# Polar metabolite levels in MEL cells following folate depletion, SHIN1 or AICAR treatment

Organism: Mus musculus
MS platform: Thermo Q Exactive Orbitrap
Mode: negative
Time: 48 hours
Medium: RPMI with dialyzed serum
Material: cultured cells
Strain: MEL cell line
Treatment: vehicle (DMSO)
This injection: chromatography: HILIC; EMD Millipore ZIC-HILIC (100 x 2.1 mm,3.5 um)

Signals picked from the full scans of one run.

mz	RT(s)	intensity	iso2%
376.042	747	1.4e5	-
135.971	747	8.4e4	-
388.052	747	7.8e4	-
154.014	747	6.8e4	-
247.046	747	6.4e4	-
321.046	747	6.0e4	-
503.945	748	9.2e5	14
361.041	749	3.3e5	-
260.474	749	3.3e5	-
252.467	749	3.1e5	-
291.035	749	3.0e5	-
402.011	749	2.7e5	-
521.956	749	1.3e5	-
492.961	749	8.2e4	-
204.051	749	8.1e4	-
421.062	749	7.7e4	-
377.047	749	7.1e4	-
117.019	751	4.2e5	-
274.020	751	3.2e5	-
358.041	751	1.8e5	-
299.052	751	1.3e5	-
525.926	751	1.3e5	-
286.056	751	9.7e4	-
233.030	751	9.5e4	-
270.025	751	6.5e4	-
175.024	754	6.1e5	-
318.083	754	4.5e5	-
127.003	754	3.5e5	-
331.030	754	2.3e5	-
230.030	754	1.3e5	-
247.009	754	1.2e5	-
186.040	754	1.0e5	-
186.004	756	6.3e5	-
346.078	756	5.3e5	-
100.985	756	4.6e5	-
114.019	756	3.3e5	-
124.988	756	2.0e5	-
191.011	756	1.4e5	-
121.029	756	1.1e5	-
333.046	756	1.0e5	-
146.046	756	9.1e4	-
288.036	756	8.4e4	-
157.013	756	7.5e4	-
204.015	756	7.0e4	-
262.056	756	6.5e4	-
292.067	756	6.3e4	-
154.965	758	3.5e5	-
611.146	758	2.9e5	-
279.052	758	2.7e5	-
197.986	758	2.6e5	-
166.054	758	2.3e5	-
307.030	758	1.9e5	-
304.995	758	1.6e5	-
137.034	758	1.1e5	-
228.997	758	9.5e4	-
310.988	758	8.1e4	-
135.035	758	7.0e4	-
390.094	758	6.8e4	-
371.025	758	6.7e4	-
319.086	758	6.2e4	-
116.928	761	1.6e5	-
412.049	761	7.6e4	-
494.041	761	6.0e4	-
117.019	763	4.5e5	-
289.020	763	2.4e5	-
261.025	763	1.6e5	-
317.062	763	1.2e5	-
339.057	763	1.1e5	-
304.031	765	6.9e5	-
331.042	765	3.6e5	-
461.057	765	1.7e5	-
255.025	765	1.2e5	-
258.920	765	1.2e5	-
328.031	765	7.1e4	-
330.046	765	6.2e4	-
352.045	768	2.3e5	-
260.041	768	1.5e5	-
300.036	770	3.5e5	-
272.041	770	2.2e5	-
96.977	770	1.4e5	-
343.042	770	1.3e5	-
388.944	772	1.6e5	-
337.041	775	4.6e5	-
326.043	775	9.4e4	-
259.009	777	9.2e5	-
128.035	777	7.1e5	-
189.004	779	3.4e5	-
143.035	779	3.3e5	-
215.019	779	2.4e5	-
201.004	779	1.1e5	-
290.051	782	2.6e5	-
335.045	785	2.5e5	-
579.027	786	2.9e5	-
146.993	786	2.4e5	-
258.025	786	1.3e5	-
243.014	786	1.3e5	-
200.020	786	8.8e4	-
248.023	786	8.4e4	-
276.036	786	7.4e4	-
141.019	786	7.0e4	-
465.093	788	6.2e5	-
374.036	788	3.0e5	-
350.036	788	2.1e5	-
565.933	788	1.5e5	16
198.988	788	1.2e5	-
177.004	788	8.9e4	-
532.967	788	8.4e4	-
157.014	788	7.0e4	-
479.067	788	6.2e4	-
271.472	789	8.9e5	-
361.041	789	5.9e5	3
154.998	789	2.1e5	-
442.017	789	1.9e5	-
272.470	789	1.1e5	-
559.930	789	9.7e4	-
463.986	789	6.2e4	-
376.052	792	7.0e4	-
157.014	792	6.9e4	-
316.981	794	1.2e5	-
321.046	795	1.8e5	-
453.066	797	8.8e5	3
231.014	797	6.3e5	-
226.029	797	6.3e5	-
163.025	797	2.1e5	-
475.048	797	9.4e4	-
235.009	797	7.3e4	-
332.062	797	7.2e4	-
159.030	798	2.8e5	-
289.020	798	1.5e5	-
336.898	798	8.0e4	-
239.003	799	1.2e5	-
343.042	801	4.6e5	3
271.057	801	1.1e5	-
334.991	801	8.9e4	-
245.030	801	5.9e4	-
332.026	802	3.0e5	-
271.009	802	1.5e5	-
341.026	802	8.3e4	-
132.030	802	8.3e4	-
204.015	802	7.6e4	-
359.036	802	6.0e4	-
161.009	804	8.2e5	-
273.025	804	4.6e5	-
275.004	804	2.2e5	-
114.019	807	6.7e5	-
204.999	807	1.6e5	-
437.947	807	6.1e4	-
153.112	808	3.3e5	-
124.988	808	1.2e5	-
188.939	808	7.4e4	-
316.031	810	6.2e4	-
394.063	813	1.0e5	-
350.036	814	2.2e5	-
313.031	814	1.7e5	-
481.088	814	1.1e5	-
228.931	814	6.3e4	-
142.998	816	4.8e5	-
99.009	816	3.7e5	-
117.019	816	3.4e5	-
287.004	816	1.4e5	-
189.004	817	8.7e5	-
115.003	817	6.8e5	-
145.014	817	5.2e5	-
115.999	817	2.0e5	-
292.977	817	1.6e5	-
331.042	817	1.0e5	-
370.955	817	8.7e4	-
160.025	817	6.3e4	-
431.047	822	1.2e5	-
244.993	822	9.9e4	-
140.983	825	2.0e5	-
114.019	829	8.5e5	-
279.052	829	9.6e4	-
310.902	831	7.1e4	-
95.980	832	2.2e5	-
96.977	832	1.7e5	-
235.078	832	1.6e5	-
229.035	832	1.1e5	-
202.035	832	8.5e4	-
391.180	832	6.5e4	-
195.086	834	5.6e5	-
369.198	834	2.8e5	-
173.957	834	2.0e5	-
156.078	834	1.5e5	-
251.015	834	1.3e5	-
178.059	834	1.3e5	-
174.102	834	1.2e5	-
347.216	834	1.1e5	-
314.015	834	7.5e4	-
213.084	834	6.3e4	-
301.050	834	6.2e4	-
169.098	834	6.0e4	-
127.999	835	1.1e5	-
229.061	835	7.4e4	-
154.947	837	4.6e5	-
237.124	837	1.8e5	-
96.977	837	1.5e5	-
379.206	837	1.1e5	-
182.109	837	9.9e4	-
232.924	838	3.4e5	-
138.093	838	2.1e5	-
205.094	838	1.2e5	-
174.012	838	1.0e5	15
173.097	838	6.0e4	-
174.954	839	1.4e5	-
479.072	839	1.3e5	-
76.970	841	3.2e5	-
289.020	841	1.7e5	-
509.082	841	7.8e4	-
408.042	841	7.1e4	-
308.995	841	6.8e4	-
317.015	842	3.8e5	-
170.993	844	2.6e5	-
313.931	844	2.0e5	-
235.953	845	2.0e5	-
128.035	847	5.3e5	-
301.020	847	1.1e5	-
329.015	848	1.5e5	-
314.999	848	1.1e5	-
272.041	850	1.2e5	-
315.047	853	1.7e5	-
259.009	853	1.6e5	-
336.057	853	8.6e4	-
270.025	853	8.1e4	-
273.025	854	2.3e5	-
116.928	856	3.4e5	-
255.014	856	7.1e4	-
347.025	859	3.1e5	-
201.999	862	1.4e5	-
139.999	862	1.4e5	-
437.947	862	1.2e5	-
86.025	862	7.5e4	-
227.019	863	7.7e4	-
128.035	866	5.1e5	-
96.977	866	1.2e5	-
276.931	866	6.8e4	-
319.030	871	2.5e5	-
94.993	871	2.2e5	-
130.998	871	1.8e5	-
89.024	872	3.5e5	-
100.986	872	3.2e5	-
271.009	874	4.1e5	-
345.010	878	1.8e5	-
94.993	880	2.3e5	-
333.010	881	9.8e4	-
116.928	884	6.4e5	-
272.883	884	6.2e5	-
195.905	884	3.2e5	-
273.882	884	1.2e5	-
350.860	884	1.1e5	-
196.903	884	8.6e4	-
192.911	884	8.5e4	-
117.928	884	6.8e4	-
96.977	889	1.2e5	-
112.937	892	8.4e4	-
298.913	892	6.7e4	-
392.047	899	6.7e4	-
117.019	902	2.3e5	-
90.971	908	2.5e5	-
96.977	908	1.3e5	-
292.891	908	6.0e4	-
94.993	912	2.6e5	-
170.997	912	7.0e4	-
211.024	915	1.5e5	-
209.009	915	8.8e4	-
117.019	917	2.6e5	-
238.891	923	1.1e5	-
306.010	926	7.9e4	-
96.977	927	1.2e5	-
94.993	932	2.7e5	-
87.009	933	1.5e5	-
99.009	935	2.4e5	-
117.019	935	2.3e5	-
318.858	935	1.2e5	-
406.902	936	1.5e5	-
116.983	936	1.5e5	-
116.928	939	5.2e5	-
195.905	939	2.3e5	-
192.911	939	7.6e4	-
196.903	939	6.5e4	-
117.019	951	2.2e5	-
96.977	966	1.2e5	-
75.009	968	3.6e5	-
89.024	968	3.1e5	-
116.928	969	3.4e5	-
239.019	972	4.8e5	-
241.035	972	4.3e5	2
328.925	972	1.5e5	-
101.024	974	1.1e5	-
283.009	974	8.2e4	-
90.971	981	2.3e5	-
94.993	983	3.0e5	-
94.993	989	3.3e5	-
250.947	995	1.2e5	-
314.886	995	7.9e4	-
94.993	996	3.3e5	-
90.971	996	2.4e5	-
154.960	996	8.3e4	-
117.019	998	2.1e5	-
96.977	998	1.2e5	-
116.928	1005	3.5e5	-
99.009	1007	2.3e5	-
117.019	1007	1.8e5	-
122.967	1014	1.1e5	-
140.978	1014	9.0e4	-
117.019	1023	2.0e5	-
100.985	1025	5.5e5	-
96.977	1026	1.1e5	-
254.919	1026	6.8e4	-
99.009	1034	2.1e5	-
90.971	1035	2.2e5	-
172.970	1035	1.6e5	-
117.019	1037	1.8e5	-
94.993	1042	3.9e5	-
96.977	1042	1.2e5	-
146.966	1045	3.0e5	-
95.980	1052	1.8e5	-
101.981	1052	1.1e5	-
105.019	1053	8.2e5	-
128.035	1053	4.2e5	-
156.943	1055	2.1e5	-
140.965	1056	1.1e5	-
75.009	1058	3.7e5	-
89.024	1058	3.5e5	-
99.009	1058	2.8e5	-
117.019	1058	2.3e5	-
101.024	1058	1.3e5	-
200.957	1059	2.1e5	-
180.958	1059	1.7e5	-
246.929	1059	1.6e5	-
222.914	1059	1.4e5	-
122.962	1062	1.6e5	-
262.907	1062	1.5e5	-
438.865	1062	1.4e5	-
100.981	1062	1.2e5	-
909.369	1062	9.1e4	-
286.922	1062	8.9e4	-
336.888	1062	8.3e4	-
966.349	1062	6.8e4	-
450.841	1064	1.7e5	-
979.345	1064	1.6e5	-
328.879	1064	1.5e5	-
860.717	1064	1.2e5	-
188.927	1064	1.1e5	-
434.856	1064	8.1e4	-
266.928	1065	2.6e5	-
333.898	1065	1.8e5	-
291.894	1065	1.7e5	-
568.813	1065	1.1e5	-
538.818	1065	7.5e4	-
188.948	1066	2.6e5	-
82.975	1066	2.5e5	-
825.395	1066	1.9e5	-
590.814	1066	1.4e5	-
866.719	1066	1.2e5	-
697.440	1066	1.2e5	-
229.023	1066	1.2e5	-
739.260	1068	4.8e5	-
895.370	1068	4.0e5	-
983.674	1068	3.8e5	-
313.917	1068	2.8e5	-
294.920	1068	2.5e5	-
419.866	1068	2.2e5	-
873.715	1068	2.1e5	-
505.833	1068	1.9e5	-
397.860	1068	1.7e5	-
141.981	1068	1.7e5	-
250.920	1068	1.6e5	-
515.830	1068	1.5e5	-
168.961	1068	1.4e5	-
556.806	1068	1.2e5	-
373.884	1068	1.2e5	-
311.890	1068	9.8e4	-
664.782	1068	9.2e4	-
180.926	1068	8.9e4	-
228.840	1068	7.9e4	-
788.738	1068	7.3e4	-
296.916	1068	6.8e4	-
484.849	1069	9.1e5	-
560.316	1069	6.2e5	-
772.247	1069	4.1e5	-
228.922	1069	3.6e5	-
122.972	1069	2.5e5	-
334.879	1069	2.2e5	-
732.427	1069	1.8e5	-
417.859	1069	1.7e5	-
416.899	1069	1.5e5	-
334.869	1069	1.2e5	-
150.962	1069	9.0e4	-
163.015	1069	8.0e4	-
434.842	1069	7.9e4	-
899.211	1069	7.3e4	-
480.852	1071	8.4e5	-
246.942	1071	8.3e5	-
652.790	1071	8.1e5	-
202.952	1071	7.4e5	-
335.397	1071	6.4e5	-
354.892	1071	5.1e5	-
228.943	1071	4.7e5	-
124.971	1071	3.5e5	-
